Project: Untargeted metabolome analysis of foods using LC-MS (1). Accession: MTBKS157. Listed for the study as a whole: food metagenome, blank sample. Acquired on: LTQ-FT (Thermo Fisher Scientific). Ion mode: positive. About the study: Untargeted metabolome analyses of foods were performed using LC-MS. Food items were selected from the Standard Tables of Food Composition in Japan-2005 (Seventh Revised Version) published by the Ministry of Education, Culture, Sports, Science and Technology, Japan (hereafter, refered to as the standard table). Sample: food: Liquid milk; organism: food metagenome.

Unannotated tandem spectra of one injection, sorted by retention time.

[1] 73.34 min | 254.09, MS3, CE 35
m/e,Int.
152.009,1.00
239.035,0.82
226.126,0.61
150.942,0.51
169.819,0.17
198.241,0.16
104.010,0.15
107.154,0.13
193.102,0.11
186.260,0.11
77.192,0.10
179.156,0.10
252.198,0.09
123.090,0.06
172.067,0.06

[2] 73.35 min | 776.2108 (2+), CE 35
m/e,Int.
758.383,1.00
1541.005,0.96
740.492,0.87
730.762,0.47
506.570,0.46
593.750,0.44
1423.831,0.39
640.573,0.24

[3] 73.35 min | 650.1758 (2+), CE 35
m/e,Int.
524.173,1.00
398.097,0.05

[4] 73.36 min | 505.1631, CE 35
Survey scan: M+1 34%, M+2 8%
m/e,Int.
253.197,1.00
254.236,0.74
489.309,0.70
255.198,0.62
399.392,0.27
251.158,0.21
384.322,0.20
315.348,0.18
369.049,0.18
389.225,0.14
460.768,0.13
285.157,0.11
476.358,0.11
466.059,0.10
191.122,0.09
308.953,0.08
376.430,0.08
417.298,0.06

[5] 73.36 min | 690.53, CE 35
m/e,Int.
382.351,1.00
601.217,0.95
600.346,0.87
672.208,0.64
526.074,0.64
616.909,0.57
622.420,0.41
472.474,0.37
636.035,0.34
254.112,0.33
670.932,0.26
618.092,0.24
637.358,0.20
518.389,0.14

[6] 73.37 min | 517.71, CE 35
m/e,Int.
457.163,1.00
482.428,0.43
309.183,0.42
306.721,0.34
412.220,0.34
359.206,0.32

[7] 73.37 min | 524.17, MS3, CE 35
m/e,Int.
398.211,1.00

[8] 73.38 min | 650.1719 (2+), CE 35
m/e,Int.
524.067,1.00
524.741,0.64
397.997,0.13
632.674,0.05

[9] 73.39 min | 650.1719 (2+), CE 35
m/e,Int.
524.164,1.00
398.152,0.04

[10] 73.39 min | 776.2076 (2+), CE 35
m/e,Int.
736.061,1.00
759.380,0.62
575.935,0.51
625.587,0.31
1354.827,0.22
524.236,0.14
489.187,0.11
1335.710,0.11
791.083,0.11
453.152,0.08

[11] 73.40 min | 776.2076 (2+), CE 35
m/e,Int.
715.901,1.00
523.075,0.65
674.062,0.52
438.300,0.38
1396.667,0.32
367.271,0.13
267.554,0.10
707.632,0.09
844.636,0.09
600.464,0.08
325.400,0.06

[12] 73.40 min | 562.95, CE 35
m/e,Int.
393.281,1.00
545.655,0.76
454.259,0.43
311.310,0.38
405.683,0.36
544.296,0.35
158.132,0.26
309.036,0.26
293.304,0.21
503.155,0.19
443.160,0.18
218.947,0.17
339.123,0.17
517.573,0.17
452.205,0.16
393.886,0.13
531.866,0.09

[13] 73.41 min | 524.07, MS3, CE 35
m/e,Int.
398.229,1.00

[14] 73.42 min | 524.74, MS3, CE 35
m/e,Int.
398.156,1.00
398.847,0.44
408.406,0.15
418.596,0.08
406.964,0.04

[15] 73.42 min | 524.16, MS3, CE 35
m/e,Int.
398.236,1.00

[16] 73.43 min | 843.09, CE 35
m/e,Int.
590.074,1.00
263.784,0.07
591.499,0.06
332.358,0.06

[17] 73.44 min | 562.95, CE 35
m/e,Int.
545.030,1.00
476.993,0.63
498.825,0.58
271.012,0.53
505.578,0.53
503.477,0.53
416.427,0.46
405.296,0.45
253.829,0.40
531.099,0.36
545.652,0.35
546.619,0.35
269.144,0.31
429.041,0.29
515.934,0.28
368.311,0.26
419.182,0.24
526.741,0.22
473.551,0.18
521.497,0.16
430.256,0.14
482.323,0.13
313.353,0.11
309.108,0.10
489.391,0.10
476.343,0.08

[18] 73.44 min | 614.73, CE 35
m/e,Int.
578.132,1.00
443.295,1.00
580.093,0.75
554.373,0.49

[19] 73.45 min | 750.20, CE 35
m/e,Int.
497.185,1.00
425.487,0.92
453.908,0.80
691.696,0.76
706.228,0.74
504.372,0.65
675.962,0.65
253.309,0.63
547.714,0.46
689.815,0.44
714.156,0.32
732.478,0.30
703.400,0.15

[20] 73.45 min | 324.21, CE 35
m/e,Int.
268.166,1.00

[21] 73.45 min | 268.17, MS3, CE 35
m/e,Int.
212.149,1.00
252.164,0.07
184.097,0.03

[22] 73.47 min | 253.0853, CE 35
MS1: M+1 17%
m/e,Int.
151.041,1.00
238.026,0.29
128.999,0.14
225.151,0.11
179.189,0.08
196.999,0.06
184.960,0.04
239.016,0.03
180.107,0.03

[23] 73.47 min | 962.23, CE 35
m/e,Int.
901.698,1.00
713.886,0.54
948.621,0.43

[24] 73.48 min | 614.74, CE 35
m/e,Int.
570.594,1.00
469.215,0.96
597.135,0.92
452.172,0.78

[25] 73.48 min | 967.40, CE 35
m/e,Int.
891.029,1.00
315.755,0.89
629.086,0.72
508.858,0.57
780.890,0.36

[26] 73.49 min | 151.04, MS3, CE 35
m/e,Int.
107.049,1.00
133.205,0.38

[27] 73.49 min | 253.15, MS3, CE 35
m/e,Int.
179.208,1.00
103.206,0.94

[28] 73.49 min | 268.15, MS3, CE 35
m/e,Int.
212.066,1.00
252.271,0.04

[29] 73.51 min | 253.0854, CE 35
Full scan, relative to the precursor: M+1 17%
m/e,Int.
151.048,1.00
225.186,0.21
238.032,0.20
152.125,0.12
239.104,0.11
197.020,0.11
251.174,0.09
166.903,0.06
128.851,0.06
244.035,0.05
102.953,0.05
185.082,0.05

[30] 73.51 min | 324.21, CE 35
m/e,Int.
268.240,1.00
212.149,0.03
